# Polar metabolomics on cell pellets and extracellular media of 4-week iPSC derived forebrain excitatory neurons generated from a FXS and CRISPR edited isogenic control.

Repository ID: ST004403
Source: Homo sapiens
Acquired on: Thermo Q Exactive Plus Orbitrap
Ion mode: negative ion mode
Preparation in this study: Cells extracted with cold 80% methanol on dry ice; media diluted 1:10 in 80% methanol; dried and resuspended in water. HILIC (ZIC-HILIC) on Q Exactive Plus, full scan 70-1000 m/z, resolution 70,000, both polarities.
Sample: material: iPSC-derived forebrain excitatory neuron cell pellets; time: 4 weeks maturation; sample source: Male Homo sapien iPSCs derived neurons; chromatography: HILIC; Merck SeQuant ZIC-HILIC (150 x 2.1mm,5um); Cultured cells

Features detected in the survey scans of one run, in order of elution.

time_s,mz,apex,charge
114,404.761,1.6e5,-
114,758.499,1.5e5,-
114,834.531,1.4e5,1
114,417.769,1.3e5,2
114,409.406,1.2e5,-
114,405.769,1.2e5,2
114,397.227,9.5e4,-
114,391.193,7.9e4,-
114,323.189,7.8e4,-
114,535.401,6.9e4,-
114,392.762,1.4e5,-
114,479.375,1.3e5,1
114,365.197,1.3e5,-
114,451.453,9.7e4,1
114,337.206,8.0e4,-
114,275.169,7.8e4,-
114,309.280,6.5e4,-
114,493.500,6.5e4,-
114,381.374,6.3e4,-
115,764.525,3.9e5,1
115,776.563,2.3e5,-
115,808.515,1.4e5,-
115,393.769,1.4e5,-
115,394.271,1.2e5,-
115,353.343,7.5e4,-
115,401.234,7.2e4,-
115,378.746,6.6e4,-
115,321.211,6.3e4,-
115,293.143,6.0e4,-
115,305.216,5.8e4,-
115,367.215,5.7e4,-
116,369.301,3.2e5,-
116,564.345,1.2e5,1
116,507.369,9.3e4,1
116,379.753,7.8e4,-
117,353.200,2.4e5,-
117,742.541,2.0e5,-
117,724.528,1.7e5,-
117,429.374,1.6e5,-
117,314.247,1.6e5,-
117,738.510,1.5e5,-
117,321.220,1.5e5,-
117,303.233,1.4e5,-
117,291.200,1.2e5,-
117,70.816,1.2e5,-
117,367.358,1.2e5,-
117,431.200,9.5e4,1
117,321.174,8.0e4,-
117,323.169,7.3e4,-
117,225.025,6.9e4,-
117,327.290,6.4e4,-
117,580.340,6.3e4,-
117,315.137,6.3e4,-
117,307.264,6.1e4,-
117,383.354,6.0e4,-
117,355.250,5.8e4,-
117,328.184,5.6e4,-
117,399.158,5.6e4,-
117,279.233,2.2e5,-
117,473.400,1.7e5,1
117,341.270,1.4e5,-
117,698.514,9.2e4,-
117,323.296,8.0e4,-
117,251.096,7.5e4,-
117,341.306,6.7e4,-
117,563.469,6.7e4,-
117,596.335,6.7e4,-
117,325.275,6.7e4,-
117,563.432,6.5e4,-
117,562.457,5.7e4,-
118,269.249,4.7e5,1
118,268.069,2.1e5,-
118,868.573,2.0e5,-
118,297.280,1.9e5,-
118,388.156,1.9e5,1
118,240.059,1.5e5,-
118,166.040,1.4e5,-
118,339.291,1.3e5,-
118,370.305,1.1e5,-
118,405.263,9.5e4,-
118,312.291,9.5e4,-
118,273.150,9.0e4,-
118,299.223,8.9e4,-
118,313.275,8.3e4,-
118,367.286,8.2e4,-
118,430.378,8.2e4,-
118,309.153,8.0e4,-
118,289.103,7.1e4,-
118,325.239,6.9e4,-
118,311.259,6.4e4,-
118,341.152,6.3e4,-
118,309.208,6.0e4,-
118,545.458,5.9e4,-
118,243.116,1.9e5,-
118,251.202,1.8e5,-
118,283.277,1.5e5,-
118,543.443,1.2e5,1
118,688.493,1.0e5,-
118,697.292,9.7e4,1
118,565.448,8.7e4,-
118,535.522,8.0e4,1
118,575.433,7.2e4,-
118,369.265,6.4e4,-
118,559.437,6.4e4,-
118,672.499,5.8e4,-
118,577.448,5.8e4,-
120,313.079,4.7e5,1
120,842.557,3.0e5,1
120,870.588,1.9e5,-
120,286.215,1.6e5,-
120,295.228,1.4e5,-
120,817.545,1.2e5,-
120,305.189,1.0e5,-
120,301.129,1.0e5,-
120,305.249,8.7e4,-
120,224.028,8.6e4,-
120,307.157,8.5e4,-
120,509.289,7.9e4,-
120,327.254,7.2e4,-
120,307.205,6.7e4,-
120,283.147,6.4e4,-
120,244.120,6.4e4,-
120,225.186,2.6e5,-
120,287.106,2.0e5,-
120,536.506,2.0e5,1
120,297.047,1.9e5,-
120,299.142,1.5e5,-
120,561.453,1.0e5,-
120,357.150,9.2e4,-
120,285.244,9.0e4,-
120,229.181,8.1e4,-
120,419.257,7.7e4,-
120,695.466,6.9e4,-
120,547.438,6.5e4,-
120,686.478,6.1e4,-
121,195.139,4.2e5,-
121,76.003,3.4e5,-
121,844.572,3.2e5,1
121,228.089,3.0e5,-
121,117.020,2.9e5,-
121,847.592,2.3e5,-
121,564.537,2.3e5,-
121,752.561,2.0e5,1
121,243.100,1.8e5,-
121,76.987,1.8e5,-
121,267.233,1.7e5,-
121,203.057,1.7e5,-
121,97.003,1.7e5,-
121,115.014,1.7e5,-
121,275.165,1.6e5,-
121,148.062,1.5e5,-
121,700.530,1.4e5,-
121,149.009,1.4e5,-
121,714.509,1.4e5,-
121,235.170,1.4e5,-
121,299.202,1.3e5,-
121,253.084,1.2e5,-
121,141.066,1.2e5,-
121,141.091,1.2e5,-
121,106.043,1.2e5,-
121,239.069,1.1e5,-
121,341.234,8.0e4,-
121,247.170,7.7e4,-
121,233.155,3.5e5,1
121,291.160,1.7e5,-
121,325.202,1.3e5,-
121,669.451,1.2e5,1
121,562.521,7.8e4,-
121,339.254,5.5e4,-
122,249.186,2.9e5,-
122,241.072,2.6e5,-
122,237.089,2.2e5,-
122,313.239,2.2e5,-
122,311.223,2.0e5,-
122,241.084,1.9e5,-
122,224.094,1.9e5,-
122,768.556,1.8e5,-
122,239.165,1.8e5,-
122,117.045,1.6e5,-
122,180.077,1.4e5,-
122,240.089,1.3e5,-
122,71.013,1.3e5,-
122,257.116,1.3e5,-
122,79.029,1.3e5,-
122,218.068,1.3e5,-
122,311.150,1.3e5,-
122,227.105,1.2e5,-
122,263.166,1.2e5,-
122,172.051,1.2e5,-
122,135.039,1.2e5,-
122,267.197,1.1e5,-
122,306.172,1.1e5,-
122,212.057,1.1e5,-
122,263.142,1.1e5,-
122,265.158,9.7e4,-
122,325.166,9.6e4,-
122,240.205,9.4e4,-
122,241.056,9.4e4,-
122,246.100,9.2e4,-
122,386.169,9.0e4,-
122,278.116,8.8e4,-
122,337.166,8.7e4,-
122,268.135,8.6e4,-
122,339.182,8.4e4,-
122,240.100,7.9e4,-
123,645.451,4.5e5,1
123,385.179,3.4e5,1
123,251.166,3.2e5,1
123,355.168,2.4e5,1
123,643.436,1.8e5,1
123,699.497,1.7e5,-
123,282.281,1.5e5,-
123,647.467,1.3e5,-
123,238.092,1.2e5,-
123,327.218,9.5e4,-
123,530.290,7.8e4,-
123,401.088,7.6e4,-
124,313.165,2.6e5,-
124,283.192,2.0e5,-
124,97.028,1.6e5,-
124,98.035,1.5e5,-
124,254.249,1.1e5,-
124,336.128,1.1e5,-
124,743.544,9.8e4,-
124,267.100,9.4e4,-
124,671.467,4.5e5,1
124,556.305,3.6e5,1
124,255.197,2.6e5,-
124,241.181,1.7e5,-
124,255.100,1.6e5,-
124,285.135,1.3e5,-
124,558.321,1.2e5,-
124,697.482,1.1e5,1
124,554.289,8.8e4,1
124,565.540,8.5e4,-
125,846.588,4.6e5,-
125,528.274,3.9e5,1
125,385.166,3.8e5,-
125,236.142,3.0e5,-
125,716.525,2.3e5,-
125,241.144,2.3e5,-
125,167.143,2.2e5,-
125,816.541,2.0e5,-
125,257.212,2.0e5,-
125,764.519,1.8e5,-
125,201.089,1.6e5,-
125,251.105,1.6e5,-
125,115.029,1.5e5,-
125,295.155,1.5e5,-
125,144.019,1.2e5,-
125,219.139,1.2e5,-
125,264.100,1.2e5,-
125,233.118,1.1e5,-
125,250.158,1.1e5,-
125,271.156,9.9e4,-
125,287.150,9.1e4,-
125,102.055,8.9e4,-
125,269.116,8.6e4,-
125,289.112,8.1e4,-
125,341.197,8.1e4,-
125,673.482,4.5e5,1
125,221.154,3.8e5,-
125,251.129,3.8e5,-
125,223.134,3.6e5,-
125,285.207,2.3e5,-
125,318.117,2.0e5,-
125,263.129,1.6e5,-
125,255.160,1.6e5,-
125,281.176,1.4e5,-
125,315.255,1.4e5,-
125,297.171,1.1e5,-
125,506.290,9.2e4,-
125,552.113,6.3e4,-
125,478.258,6.0e4,-
127,134.046,4.1e5,-
127,183.138,3.2e5,-
127,281.140,2.9e5,-
127,215.129,2.0e5,-
127,227.165,1.9e5,-
127,778.577,1.4e5,-
127,283.138,1.3e5,-
127,365.140,1.3e5,-
127,269.176,1.2e5,-
127,370.170,1.1e5,-
127,249.113,9.4e4,-
127,311.187,7.5e4,-
127,313.202,6.8e4,-
127,243.196,1.2e5,-
127,528.309,8.7e4,-
127,619.435,8.4e4,-
127,247.134,7.0e4,-
127,345.228,5.6e4,-
128,219.102,3.7e5,-
128,822.580,2.3e5,-
128,255.124,1.6e5,-
128,299.187,1.2e5,-
128,724.530,1.0e5,-
128,753.565,9.4e4,-
128,257.176,9.2e4,-
128,221.118,9.0e4,-
128,325.145,8.5e4,-
128,359.208,8.1e4,-
128,599.321,8.1e4,-
128,266.111,7.9e4,-
128,243.233,7.5e4,-
128,271.192,7.4e4,-
128,500.279,1.4e5,1
128,617.476,7.4e4,-
128,675.489,6.5e4,-
128,453.133,6.3e4,-
129,237.113,4.7e5,1
129,254.148,4.4e5,-
129,267.161,4.3e5,1
129,235.134,4.2e5,1
129,225.149,4.2e5,1
129,169.123,3.3e5,-
129,763.563,3.1e5,1
129,181.054,2.1e5,-
129,229.144,2.0e5,-
129,154.062,1.9e5,-
129,791.593,1.6e5,-
129,238.074,1.4e5,-
129,223.097,1.1e5,-
129,285.171,1.0e5,-
129,329.234,9.9e4,-
129,329.190,7.1e4,-
130,225.113,1.4e5,-
130,237.082,1.0e5,-
130,270.208,8.5e4,-
131,213.149,4.1e5,-
131,273.135,2.0e5,1
131,287.223,1.7e5,-
131,142.040,1.7e5,-
131,117.019,1.6e5,-
131,333.092,1.5e5,-
131,147.030,1.4e5,-
131,848.603,1.4e5,-
131,199.073,1.3e5,-
131,176.057,1.2e5,-
131,115.029,1.1e5,-
131,188.094,1.1e5,-
131,329.161,9.5e4,-
131,744.556,9.3e4,-
131,229.181,8.7e4,-
131,147.056,8.0e4,-
131,406.174,6.5e4,-
131,282.111,6.4e4,-
131,616.472,2.0e5,-
131,431.185,1.0e5,-
131,435.251,8.4e4,-
131,480.310,6.7e4,-
131,585.362,6.0e4,-
132,227.092,3.2e5,-
132,192.048,2.6e5,-
132,209.082,1.6e5,-
132,191.107,1.4e5,-
132,223.110,1.2e5,-
132,135.019,1.0e5,-
132,95.060,8.2e4,-
132,301.202,7.4e4,-
132,289.102,6.6e4,-
132,436.201,6.2e4,-
132,251.112,5.9e4,-
133,644.504,9.1e4,1
134,99.044,3.4e5,-
134,113.060,2.8e5,-
134,409.237,1.7e5,-
134,192.102,1.6e5,-
134,133.065,1.6e5,-
134,195.102,1.5e5,-
134,215.165,1.3e5,-
134,197.118,1.3e5,-
134,190.087,1.1e5,-
134,164.107,1.0e5,-
134,148.062,9.0e4,-
134,478.295,8.7e4,-
134,215.093,8.2e4,-
134,717.529,8.1e4,-
134,175.076,7.5e4,-
134,255.222,6.4e4,-
134,255.247,6.3e4,-
134,235.098,6.0e4,-
134,227.129,2.2e5,-
134,582.342,1.8e5,1
134,584.358,1.5e5,-
134,580.326,6.9e4,-
135,193.086,4.8e5,-
135,556.326,4.8e5,1
135,165.091,2.0e5,-
135,94.003,1.9e5,-
135,76.003,1.5e5,-
135,139.075,1.5e5,-
135,323.150,1.1e5,-
135,317.161,1.1e5,-
135,92.032,1.0e5,-
135,554.311,1.0e5,1
135,273.099,9.0e4,-
135,172.070,8.8e4,-
135,108.044,7.7e4,-
135,287.187,6.7e4,-
